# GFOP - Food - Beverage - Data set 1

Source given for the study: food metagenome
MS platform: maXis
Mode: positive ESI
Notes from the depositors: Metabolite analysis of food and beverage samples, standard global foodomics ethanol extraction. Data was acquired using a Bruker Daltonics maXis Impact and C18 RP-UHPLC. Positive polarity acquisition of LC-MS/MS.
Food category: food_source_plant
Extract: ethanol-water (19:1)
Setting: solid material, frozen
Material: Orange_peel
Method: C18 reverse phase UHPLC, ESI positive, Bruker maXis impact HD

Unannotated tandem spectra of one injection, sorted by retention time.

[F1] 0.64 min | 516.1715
#peak_mz;RelativeIntensity
138.091;27
154.050;408
155.053;31
166.087;20
179.069;59
180.067;44
210.076;135
228.087;1000
229.090;144
301.124;63
513.216;21

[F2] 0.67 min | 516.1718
#peak_mz;RelativeIntensity
138.056;33
154.050;405
155.054;38
166.087;34
177.054;37
179.070;54
180.068;48
210.076;158
228.086;1000
229.091;113
263.054;39
301.128;91
348.117;69
356.131;37

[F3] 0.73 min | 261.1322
#peak_mz;RelativeIntensity
81.071;70
97.028;72
103.055;155
115.054;37
131.048;961
132.052;74
133.055;55
145.062;58
159.044;85
161.060;46
162.075;37
173.059;76
189.054;1000
190.057;55

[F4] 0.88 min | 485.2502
#peak_mz;RelativeIntensity
144.081;29
146.060;140
159.092;43
188.071;1000
189.074;139
205.097;250
206.100;36
304.191;75
322.201;44

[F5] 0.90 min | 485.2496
#peak_mz;RelativeIntensity
144.081;35
146.060;143
159.091;40
188.071;1000
189.074;132
205.097;250
206.100;37
304.191;79
322.202;48

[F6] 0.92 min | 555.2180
#peak_mz;RelativeIntensity
146.060;102
159.092;35
188.071;1000
189.074;129
205.097;248
206.100;32

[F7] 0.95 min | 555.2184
#peak_mz;RelativeIntensity
144.080;21
146.060;112
159.092;30
188.070;1000
189.074;132
205.097;246
206.101;31

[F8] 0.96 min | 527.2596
#peak_mz;RelativeIntensity
144.080;20
146.060;125
159.092;35
188.070;1000
189.074;133
205.097;247
206.099;30

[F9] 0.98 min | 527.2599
#peak_mz;RelativeIntensity
143.107;46
144.082;31
146.060;123
159.092;37
188.071;1000
189.073;142
205.098;287
206.101;32
367.221;27

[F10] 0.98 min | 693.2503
#peak_mz;RelativeIntensity
146.060;74
159.091;29
188.071;1000
189.073;145
205.097;377
206.100;55
345.148;27

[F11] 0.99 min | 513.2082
#peak_mz;RelativeIntensity
144.079;30
146.059;124
159.091;28
188.071;1000
189.074;148
203.107;22
205.097;239
206.101;32
221.117;30
348.179;33
349.085;28
353.169;35
511.140;81

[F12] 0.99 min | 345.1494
#peak_mz;RelativeIntensity
132.045;58
134.059;32
151.063;44
183.103;34
203.051;60
205.096;31
232.107;32
257.101;50
259.118;70
284.117;105
302.124;103
327.131;104
343.134;61
345.151;1000
